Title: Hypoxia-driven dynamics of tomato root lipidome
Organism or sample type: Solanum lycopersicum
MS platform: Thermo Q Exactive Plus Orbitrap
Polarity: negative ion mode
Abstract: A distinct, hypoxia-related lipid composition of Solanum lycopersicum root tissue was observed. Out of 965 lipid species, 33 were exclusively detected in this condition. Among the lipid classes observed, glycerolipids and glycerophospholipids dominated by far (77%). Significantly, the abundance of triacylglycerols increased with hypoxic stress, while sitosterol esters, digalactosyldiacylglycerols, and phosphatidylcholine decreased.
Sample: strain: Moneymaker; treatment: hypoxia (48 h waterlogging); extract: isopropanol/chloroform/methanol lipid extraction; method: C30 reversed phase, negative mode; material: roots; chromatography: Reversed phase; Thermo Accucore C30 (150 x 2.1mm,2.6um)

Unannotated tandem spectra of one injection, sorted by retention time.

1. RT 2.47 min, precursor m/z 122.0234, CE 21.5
92.0837	5
94.0283	35
122.0233	100

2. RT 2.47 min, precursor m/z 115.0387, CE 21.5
68.9942	4
70.0556	1
71.0486	1
97.9298	8
98.0234	1
99.9243	100
115.0389	2

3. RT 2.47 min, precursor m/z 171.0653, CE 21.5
67.0056	7
79.8703	7
97.9301	8
104.1233	6
111.0715	7
111.0798	8
113.9249	8
114.9326	8
115.9197	11
127.0751	100
127.1117	21
131.9972	6
171.0651	35

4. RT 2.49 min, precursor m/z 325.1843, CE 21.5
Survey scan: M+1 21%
69.0217	3
69.0258	20
112.8941	1
127.9915	1
128.9359	1
175.8651	2
325.1841	100

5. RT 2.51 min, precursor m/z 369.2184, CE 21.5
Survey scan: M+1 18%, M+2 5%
70.0568	100
70.0611	45
226.9545	16
233.1650	19
295.0151	16
295.1813	36

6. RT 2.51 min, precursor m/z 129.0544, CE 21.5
55.0789	17
65.0508	16
66.9648	17
67.0173	22
84.9837	31
85.0280	70
99.9242	100
101.0229	25
129.0544	67

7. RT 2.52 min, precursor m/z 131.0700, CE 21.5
59.0121	4
85.0643	6
87.0436	19
98.9376	5
99.9244	36
113.9248	100
131.0700	25

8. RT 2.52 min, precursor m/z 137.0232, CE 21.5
70.1004	66
70.1046	25
92.9106	13
93.0331	88
137.0230	100

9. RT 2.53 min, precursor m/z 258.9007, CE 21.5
70.9316	1
99.9242	4
200.8581	100

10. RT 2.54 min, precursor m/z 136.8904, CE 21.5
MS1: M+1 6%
93.0332	11
136.8905	100

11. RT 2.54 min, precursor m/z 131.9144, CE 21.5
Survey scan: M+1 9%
99.9242	7
100.9323	7
115.9193	100

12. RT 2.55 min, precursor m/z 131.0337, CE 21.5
59.0121	4
85.0641	9
87.0436	25
98.9377	6
99.9243	39
113.9249	100
114.8960	4
131.0339	10

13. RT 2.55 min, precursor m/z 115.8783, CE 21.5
70.7429	11
99.9243	100

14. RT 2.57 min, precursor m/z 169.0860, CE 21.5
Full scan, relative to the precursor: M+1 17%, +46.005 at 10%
70.0185	33
71.0488	5
95.9724	3
97.0644	7
103.8771	3
125.0591	4
125.0959	100
134.8931	6
169.0859	37

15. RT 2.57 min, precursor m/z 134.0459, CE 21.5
62.0373	2
87.0415	2
101.9322	6
115.9195	2
116.9194	100
117.9173	18
134.0461	24

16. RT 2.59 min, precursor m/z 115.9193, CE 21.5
69.1793	5
69.1835	1
99.9243	10
115.9193	100

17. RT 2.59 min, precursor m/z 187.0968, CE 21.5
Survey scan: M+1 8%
59.0123	2
97.0647	1
98.9374	1
99.9244	3
100.9325	1
113.9248	2
115.9194	2
116.9272	1
125.0959	48
126.0992	3
142.8969	3
143.0703	1
143.8975	2
153.0860	1
158.8918	3
159.8928	4
169.0861	2
187.0968	100

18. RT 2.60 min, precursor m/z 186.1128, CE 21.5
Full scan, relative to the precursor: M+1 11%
99.9241	3
125.0576	2
125.0958	63
127.8875	3
140.1515	3
141.9039	4
142.0943	3
142.8965	3
158.8919	7
186.1126	100

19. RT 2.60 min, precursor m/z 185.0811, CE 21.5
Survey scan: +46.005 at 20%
71.0435	12
71.0474	11
99.9242	15
120.9025	6
123.0800	9
125.0956	25
139.8877	7
140.8668	8
140.8985	27
141.0907	100
141.1711	6
141.9044	9
156.8936	44
185.0813	83

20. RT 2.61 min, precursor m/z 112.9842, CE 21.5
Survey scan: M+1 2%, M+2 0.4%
68.9942	100
71.0471	1
112.9842	10

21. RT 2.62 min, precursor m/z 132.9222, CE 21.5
100.9322	9
115.9193	100
116.9194	4
132.9222	20

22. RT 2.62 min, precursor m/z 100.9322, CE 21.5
83.9294	1
100.9321	100

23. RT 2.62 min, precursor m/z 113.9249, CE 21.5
68.9942	14
69.9975	14
97.9299	12
113.9249	100

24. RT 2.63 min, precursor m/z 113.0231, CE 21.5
68.9942	100

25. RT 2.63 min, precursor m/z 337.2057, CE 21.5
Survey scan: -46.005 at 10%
75.0073	5
89.0983	3
223.9770	2
246.8225	19
337.2055	100

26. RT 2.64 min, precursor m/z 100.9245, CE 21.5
83.9294	3
100.9246	100

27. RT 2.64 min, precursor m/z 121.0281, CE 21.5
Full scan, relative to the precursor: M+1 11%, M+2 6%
70.9045	8
94.0283	3
98.0798	1
121.0281	100

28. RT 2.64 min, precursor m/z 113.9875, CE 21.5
68.9942	100
69.9976	96
70.0127	37
97.9298	68
113.9875	15

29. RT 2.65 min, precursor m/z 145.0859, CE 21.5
83.0485	2
99.9243	7
100.9321	84
101.0592	2
101.9322	8
115.9193	100
116.9193	9
116.9271	6
130.9437	1
132.9224	1

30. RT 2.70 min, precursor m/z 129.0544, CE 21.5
69.0227	100
84.9835	7
85.0279	12
97.9296	4
99.9241	15
129.0542	12

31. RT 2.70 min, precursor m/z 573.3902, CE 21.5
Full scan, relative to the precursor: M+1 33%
56.8977	2
57.0395	2
57.0422	6
104.1223	2
143.8242	2
232.2826	2
283.1430	2
288.2924	87
472.3275	2
513.2912	4
513.3689	100
513.4291	1

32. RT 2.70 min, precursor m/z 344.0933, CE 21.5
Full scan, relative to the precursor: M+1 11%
58.0371	10
92.9276	9
99.9244	69
100.9323	12
115.9192	44
144.9223	40
147.9196	13
148.9176	12
149.9354	55
193.9260	34
209.8674	26
271.8776	10
299.0954	100

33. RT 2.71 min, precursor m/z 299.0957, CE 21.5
57.0490	2
74.9660	2
75.0071	2
90.9218	2
99.9243	3
116.9270	14
159.0581	2
200.1991	2
216.0830	2
224.8649	2
240.8259	3
255.1051	5
299.0955	100

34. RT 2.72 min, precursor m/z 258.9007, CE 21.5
99.9242	5
200.8581	100

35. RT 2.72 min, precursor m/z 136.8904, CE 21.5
86.0053	1
93.0331	12
136.8905	100

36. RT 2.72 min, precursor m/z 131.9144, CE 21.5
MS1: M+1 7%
99.9243	8
100.9322	6
115.9193	100

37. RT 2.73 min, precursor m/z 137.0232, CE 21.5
93.0331	92
137.0229	100

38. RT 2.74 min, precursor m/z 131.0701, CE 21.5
87.0434	24
98.9376	4
99.9244	47
113.9249	100
131.0699	21

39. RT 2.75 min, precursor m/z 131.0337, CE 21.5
78.9051	4
85.0645	9
87.0435	27
99.9243	43
113.0227	5
113.9248	100
114.9326	4
131.0335	18

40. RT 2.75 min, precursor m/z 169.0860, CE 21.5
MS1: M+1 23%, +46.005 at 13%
71.0486	5
74.9231	3
125.0594	7
125.0958	100
169.0862	33
